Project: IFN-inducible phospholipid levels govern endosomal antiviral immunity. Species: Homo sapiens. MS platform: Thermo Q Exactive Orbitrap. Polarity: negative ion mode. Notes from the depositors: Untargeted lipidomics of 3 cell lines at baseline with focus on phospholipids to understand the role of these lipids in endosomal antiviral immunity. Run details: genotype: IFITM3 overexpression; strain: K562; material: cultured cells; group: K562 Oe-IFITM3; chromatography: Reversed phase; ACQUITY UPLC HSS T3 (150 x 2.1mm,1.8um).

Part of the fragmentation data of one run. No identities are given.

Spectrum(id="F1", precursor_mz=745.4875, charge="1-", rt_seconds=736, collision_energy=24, mass=[54.0001, 248.0378, 281.2495, 634.5332, 656.6978, 699.4867, 699.5866, 700.4846], intensity=[1865, 2181, 4016, 2242, 2348, 9999, 2571, 5571])

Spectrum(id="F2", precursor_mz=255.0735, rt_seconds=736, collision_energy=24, mass=[253.2177], intensity=[9999])

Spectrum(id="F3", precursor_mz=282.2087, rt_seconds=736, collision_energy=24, mass=[61.9871, 97.0157, 123.0294, 264.1980, 282.2094], intensity=[2515, 5306, 1944, 4334, 9999])

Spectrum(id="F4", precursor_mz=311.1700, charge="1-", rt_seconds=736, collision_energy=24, mass=[183.0129, 311.1696], intensity=[123, 9999])

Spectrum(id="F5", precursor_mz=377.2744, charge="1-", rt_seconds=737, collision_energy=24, mass=[61.9870, 238.0148, 246.1101, 365.0998], intensity=[9999, 8256, 7411, 8363])

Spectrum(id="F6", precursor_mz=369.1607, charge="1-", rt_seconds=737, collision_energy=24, mass=[61.9869, 92.0747, 110.1457, 249.8428, 311.1707, 366.6540], intensity=[7533, 6137, 2477, 2452, 9999, 2470])

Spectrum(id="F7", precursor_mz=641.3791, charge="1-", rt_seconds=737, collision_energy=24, mass=[58.0378, 72.0718, 83.0489, 190.1519, 197.0115, 228.9724, 394.1521, 463.2737, 464.2846, 467.4847, 505.3199, 555.2286, 595.3727], intensity=[2088, 2178, 2219, 2474, 2496, 2617, 2510, 9999, 2822, 3020, 4868, 2297, 3942])

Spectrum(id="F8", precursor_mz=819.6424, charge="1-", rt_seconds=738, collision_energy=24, mass=[74.8955, 82.0704, 92.0717, 92.0772, 281.2501, 306.1444, 315.7252, 359.8199, 521.4086, 627.5240, 628.5234, 759.6116, 760.6228], intensity=[1835, 1593, 2534, 3503, 3581, 1795, 1844, 2228, 1846, 9999, 5732, 5078, 3291])

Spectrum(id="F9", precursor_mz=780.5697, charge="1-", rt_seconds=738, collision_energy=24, mass=[61.9870, 64.3414, 70.1209, 92.0761, 96.4665], intensity=[9999, 705, 749, 1686, 778])

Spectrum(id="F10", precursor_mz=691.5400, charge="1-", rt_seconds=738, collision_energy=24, mass=[92.0751, 233.0020, 256.9779, 362.1861, 528.3378, 616.9735, 623.9598, 645.5275, 646.5399], intensity=[5649, 3913, 3899, 3877, 4096, 3869, 5058, 9999, 6606])

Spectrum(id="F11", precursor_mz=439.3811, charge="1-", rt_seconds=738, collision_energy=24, mass=[61.9870, 83.0489, 91.8581, 92.0730, 146.9653, 160.0032, 172.0358, 203.2400, 272.0120], intensity=[6171, 9999, 3051, 5175, 4170, 3674, 3078, 3210, 3095])

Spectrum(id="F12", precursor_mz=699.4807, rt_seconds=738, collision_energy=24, mass=[61.9870, 92.0770, 92.8860, 105.0039, 132.0018, 299.0989, 459.5346, 505.3193, 506.3187, 507.3246, 699.4797], intensity=[9999, 810, 732, 740, 720, 969, 824, 1244, 1360, 1045, 6396])

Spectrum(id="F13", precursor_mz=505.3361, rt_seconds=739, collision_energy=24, mass=[59.0125, 61.0923, 65.0624, 138.1179, 445.3554, 446.3539, 459.3295, 460.3316], intensity=[9999, 119, 123, 164, 540, 166, 847, 334])

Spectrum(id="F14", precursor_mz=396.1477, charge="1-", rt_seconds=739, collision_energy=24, mass=[61.9870, 83.0490, 92.0728, 206.9769, 311.1699, 312.1729, 339.2012, 396.1458], intensity=[2722, 637, 679, 606, 9999, 2505, 1249, 692])

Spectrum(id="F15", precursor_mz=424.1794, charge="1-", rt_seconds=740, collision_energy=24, mass=[61.9870, 74.0774, 78.8766, 83.0487, 92.0718, 92.0766, 170.1660, 302.2791, 325.1862, 339.2008, 340.2040], intensity=[3330, 840, 761, 1083, 1134, 1683, 842, 820, 999, 9999, 3127])

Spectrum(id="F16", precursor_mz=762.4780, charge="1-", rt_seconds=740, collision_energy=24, mass=[61.9871, 90.9830, 368.3296, 369.9992, 627.5242, 699.4304], intensity=[9999, 1442, 1305, 1207, 2754, 1473])

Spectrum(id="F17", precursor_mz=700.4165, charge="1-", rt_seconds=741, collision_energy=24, mass=[56.0032, 61.9870, 92.0731, 144.0221, 255.2337, 291.8330, 423.0095], intensity=[354, 9999, 644, 488, 723, 455, 500])

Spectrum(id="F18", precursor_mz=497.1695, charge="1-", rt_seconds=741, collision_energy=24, mass=[61.9870, 92.0754, 146.9651, 171.9831, 172.9912, 202.1987, 455.3955, 464.2378, 468.3187, 497.1702], intensity=[2968, 2629, 1971, 3877, 2087, 1667, 1904, 2036, 1760, 9999])

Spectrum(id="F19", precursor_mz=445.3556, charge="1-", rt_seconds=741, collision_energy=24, mass=[61.9869, 69.0114, 76.0365, 80.0181, 92.0724, 92.0769, 119.9454, 132.1033, 149.0345, 270.9572, 289.1869, 289.8970, 325.1850, 445.3550], intensity=[2876, 1816, 1961, 1880, 3774, 2771, 2047, 2047, 2639, 2326, 2263, 2204, 2553, 9999])

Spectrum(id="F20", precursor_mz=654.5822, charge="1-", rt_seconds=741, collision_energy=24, mass=[59.0675, 61.9871, 83.0487, 92.0764, 381.4570, 419.0974, 463.2734, 505.3180], intensity=[1307, 9999, 2051, 2810, 1608, 2049, 3386, 1987])

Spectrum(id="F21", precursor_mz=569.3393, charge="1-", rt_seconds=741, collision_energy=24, mass=[61.9869, 121.0287, 146.9655, 197.8798, 257.7733, 325.1873, 379.2270, 391.2352, 392.2385, 440.3217, 492.4666, 523.3297, 541.5543, 542.9020], intensity=[2406, 5449, 3086, 3195, 2837, 2881, 2629, 9999, 3647, 2583, 3662, 3320, 3300, 3086])

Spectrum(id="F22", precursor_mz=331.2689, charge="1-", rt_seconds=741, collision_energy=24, mass=[59.9768, 80.9071, 92.0741, 331.2681], intensity=[1966, 1813, 2254, 9999])

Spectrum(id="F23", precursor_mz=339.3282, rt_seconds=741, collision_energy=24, mass=[61.9870, 68.0185, 92.0739, 183.0117, 255.2319, 339.3276], intensity=[688, 252, 269, 480, 290, 9999])

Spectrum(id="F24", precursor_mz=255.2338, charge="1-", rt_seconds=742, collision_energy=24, mass=[253.2179, 255.2335], intensity=[158, 9999])

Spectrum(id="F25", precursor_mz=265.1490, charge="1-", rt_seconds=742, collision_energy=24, mass=[61.0255, 61.9870, 83.0238, 96.9587, 112.9847, 265.1490], intensity=[845, 2573, 2023, 1044, 1005, 9999])

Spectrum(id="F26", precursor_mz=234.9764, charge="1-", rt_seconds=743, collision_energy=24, mass=[50.9300, 59.0125, 83.0239, 92.0751, 148.9388, 190.9860, 191.9833, 201.9411, 202.9390, 203.9417, 217.7730], intensity=[179, 9999, 320, 274, 291, 221, 493, 372, 344, 296, 224])

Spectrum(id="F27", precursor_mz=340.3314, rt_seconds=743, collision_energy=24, mass=[59.0124, 60.0908, 61.9870, 129.1096, 131.1631, 183.0114, 340.3314], intensity=[5792, 1206, 3773, 1324, 2039, 4170, 9999])

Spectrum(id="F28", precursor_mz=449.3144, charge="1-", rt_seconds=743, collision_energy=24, mass=[50.9300, 61.9871, 92.0753, 146.9659], intensity=[2739, 5576, 9999, 3825])

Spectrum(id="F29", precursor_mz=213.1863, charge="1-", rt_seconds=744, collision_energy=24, mass=[59.0125, 61.9870, 92.0757, 103.1110, 124.9571, 128.9682, 167.8720, 168.9891, 180.0334, 180.8580, 182.8613, 186.1107, 197.9916, 213.1857], intensity=[986, 4211, 1230, 608, 1146, 639, 2307, 1682, 1043, 791, 851, 632, 1760, 9999])

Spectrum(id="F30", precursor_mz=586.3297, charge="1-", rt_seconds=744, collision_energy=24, mass=[52.9167, 61.9870, 80.9544, 92.0752, 255.2333, 562.8636], intensity=[939, 9999, 1159, 1853, 1666, 1177])

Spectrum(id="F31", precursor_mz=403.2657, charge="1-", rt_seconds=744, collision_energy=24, mass=[61.9870, 92.0729, 177.0926, 236.2036, 269.0353, 270.0347, 390.4579, 403.2646], intensity=[4890, 3435, 1553, 1496, 3117, 2344, 1784, 9999])

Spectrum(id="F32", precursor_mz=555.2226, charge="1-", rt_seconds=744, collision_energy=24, mass=[61.9868, 163.0672, 275.0816, 276.9106, 497.1674, 498.1702, 532.4686], intensity=[8031, 2815, 3486, 2951, 9999, 5239, 3523])

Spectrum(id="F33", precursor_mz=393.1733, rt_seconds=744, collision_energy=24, mass=[59.0125, 60.0158, 61.9871, 63.0770, 104.0025, 172.9051, 283.1809, 311.1695, 312.1734, 325.1853, 326.1890], intensity=[9999, 366, 903, 170, 177, 164, 187, 1176, 222, 1959, 437])

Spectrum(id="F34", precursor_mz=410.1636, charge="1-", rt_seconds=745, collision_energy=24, mass=[61.9869, 92.0747, 144.1080, 325.1852, 326.1884, 369.1879, 410.1605], intensity=[1726, 1942, 602, 9999, 1977, 737, 735])

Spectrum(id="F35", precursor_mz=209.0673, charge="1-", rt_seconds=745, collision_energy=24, mass=[59.0124, 61.9870, 76.9688, 107.9256, 117.9460, 119.9227, 119.9619, 161.9359, 164.8954, 177.8597, 190.7865, 207.0120, 209.0666], intensity=[1248, 7280, 2165, 1656, 1545, 2319, 4277, 1525, 2234, 2724, 1252, 3520, 9999])

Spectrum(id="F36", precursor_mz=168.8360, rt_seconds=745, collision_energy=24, mass=[57.0331, 59.0124, 61.9870, 83.0238, 90.9221, 109.0395, 125.0968, 134.8647, 142.0001, 154.1154, 161.0553, 168.8356], intensity=[498, 1661, 4797, 5912, 823, 568, 554, 522, 549, 453, 482, 9999])

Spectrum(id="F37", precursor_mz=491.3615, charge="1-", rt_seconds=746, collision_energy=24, mass=[61.9869, 75.9011, 92.0761, 311.1682, 325.1848, 408.3642, 445.3566], intensity=[8105, 6064, 9999, 7240, 9721, 7128, 9584])

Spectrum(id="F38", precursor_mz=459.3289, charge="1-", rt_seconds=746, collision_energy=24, mass=[51.0373, 61.9870, 84.9069, 89.9138, 92.0734, 190.2110, 212.0405, 307.8214, 339.1980, 359.2630, 459.3280], intensity=[446, 412, 238, 205, 660, 230, 270, 236, 412, 244, 9999])

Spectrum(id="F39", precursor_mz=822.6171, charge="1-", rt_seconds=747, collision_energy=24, mass=[61.9871, 69.8927, 92.0735, 110.1340, 697.2616], intensity=[9999, 359, 663, 380, 536])

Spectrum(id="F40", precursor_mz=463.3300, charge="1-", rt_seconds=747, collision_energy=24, mass=[59.0125, 61.9871, 92.0765, 146.9646, 311.1703, 326.3136], intensity=[9999, 4895, 832, 967, 1805, 839])

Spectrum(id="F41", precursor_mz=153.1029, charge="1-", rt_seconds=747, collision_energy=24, mass=[59.0125, 65.9971, 79.0146, 81.0445, 83.0236, 83.0489, 95.0604, 96.9263, 150.9099, 153.1026], intensity=[3991, 3623, 3078, 9999, 5493, 3794, 4453, 3288, 4150, 3715])

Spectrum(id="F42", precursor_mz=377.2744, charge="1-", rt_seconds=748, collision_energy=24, mass=[58.6603, 61.9871, 66.8515, 69.7016, 71.0903, 135.2594, 214.5305], intensity=[5922, 9999, 5688, 6069, 5556, 8461, 7509])

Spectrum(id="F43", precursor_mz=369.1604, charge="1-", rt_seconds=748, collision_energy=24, mass=[61.9869, 92.0760, 148.9668, 210.8243, 212.2015, 273.0482, 311.1701, 367.3611], intensity=[8188, 4760, 3017, 2514, 2612, 2920, 9999, 3330])

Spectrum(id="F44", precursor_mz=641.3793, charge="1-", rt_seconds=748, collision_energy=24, mass=[61.9870, 92.0724, 92.0770, 106.8766, 231.2531, 463.2770, 505.3218], intensity=[3801, 3715, 3476, 2359, 2573, 9999, 6357])

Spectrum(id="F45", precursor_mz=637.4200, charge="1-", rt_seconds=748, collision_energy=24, mass=[112.9843, 127.9104, 146.9651, 224.0464, 290.8224, 505.3211, 506.3263], intensity=[2042, 2037, 2993, 3195, 2219, 9999, 3972])

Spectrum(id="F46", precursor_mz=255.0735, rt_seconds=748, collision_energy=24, mass=[61.9868, 253.2175], intensity=[3221, 9999])

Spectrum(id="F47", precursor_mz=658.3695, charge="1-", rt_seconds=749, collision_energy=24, mass=[61.9871, 92.0725, 152.8195, 304.9269, 325.1840], intensity=[9999, 1082, 598, 646, 695])

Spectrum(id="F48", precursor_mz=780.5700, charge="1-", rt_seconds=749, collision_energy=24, mass=[61.9870, 91.9593, 92.0724, 92.0771, 141.1746, 147.0216, 172.8738, 304.1655, 545.9351, 636.7046], intensity=[9999, 959, 1242, 1185, 887, 972, 971, 1096, 1340, 979])

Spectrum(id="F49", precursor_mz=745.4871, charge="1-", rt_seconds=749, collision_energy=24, mass=[92.0728, 281.2516, 699.4751, 700.4835, 715.9938], intensity=[2932, 2607, 9999, 5009, 2700])

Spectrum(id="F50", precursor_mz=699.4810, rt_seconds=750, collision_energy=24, mass=[61.9870, 70.9814, 92.0739, 353.8048, 505.3210, 522.1295, 699.4792], intensity=[9999, 522, 1647, 738, 983, 655, 9057])

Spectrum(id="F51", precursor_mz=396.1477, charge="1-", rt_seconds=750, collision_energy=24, mass=[61.9870, 83.0491, 92.0762, 311.1698, 312.1731, 339.1999], intensity=[2981, 623, 535, 9999, 3069, 1252])

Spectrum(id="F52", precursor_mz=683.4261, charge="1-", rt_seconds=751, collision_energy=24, mass=[66.9679, 92.0744, 201.9489, 505.3207, 506.3271, 519.0427, 586.7342, 637.4255], intensity=[1412, 1905, 1683, 9999, 3442, 1708, 1559, 3144])

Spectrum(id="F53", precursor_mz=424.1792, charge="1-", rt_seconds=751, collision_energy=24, mass=[55.0806, 61.9870, 69.0317, 74.9618, 83.0488, 146.9664, 217.1348, 251.9445, 304.8796, 339.2007, 340.2040, 386.1545], intensity=[678, 3484, 951, 738, 858, 1092, 939, 1146, 1066, 9999, 2524, 865])

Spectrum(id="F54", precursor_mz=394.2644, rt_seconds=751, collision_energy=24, mass=[59.0125, 61.9871, 66.9710, 69.9180, 75.8911, 149.8444, 236.1125, 311.1695, 312.1733, 325.1848, 326.1892], intensity=[9999, 4834, 972, 777, 898, 948, 1185, 8852, 1774, 8432, 3066])

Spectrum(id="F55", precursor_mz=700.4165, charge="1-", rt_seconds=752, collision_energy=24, mass=[61.9870, 92.0734, 113.0321, 154.8573, 194.1066, 255.2352], intensity=[9999, 740, 587, 555, 602, 903])

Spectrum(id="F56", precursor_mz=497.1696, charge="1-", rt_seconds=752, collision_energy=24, mass=[61.9869, 146.9644, 157.9378, 171.9828, 239.7498, 311.1752, 497.1686], intensity=[2995, 1765, 1142, 2976, 1542, 1916, 9999])

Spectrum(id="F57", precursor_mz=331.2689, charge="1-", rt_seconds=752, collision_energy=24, mass=[61.9869, 96.0169, 124.8930, 331.2686], intensity=[1778, 1560, 1528, 9999])

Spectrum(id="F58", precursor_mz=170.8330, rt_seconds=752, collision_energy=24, mass=[59.0126, 61.9870, 89.0230, 125.8914, 127.0758, 127.1116, 128.1166, 168.8355, 168.9880, 170.8327], intensity=[1476, 2234, 562, 2394, 438, 958, 296, 3413, 648, 9999])

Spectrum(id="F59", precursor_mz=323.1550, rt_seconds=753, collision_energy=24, mass=[61.9871, 119.0081, 162.9860, 203.1487, 255.2340, 323.1532], intensity=[2749, 1814, 2062, 2240, 5683, 9999])

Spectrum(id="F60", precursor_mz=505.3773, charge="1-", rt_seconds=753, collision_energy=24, mass=[59.0125, 60.0159, 63.9236, 171.0793, 179.9603, 299.3059, 301.0919, 339.2014, 445.3557, 446.3572, 459.3297, 460.3316], intensity=[9999, 192, 164, 155, 152, 149, 178, 201, 777, 244, 919, 201])
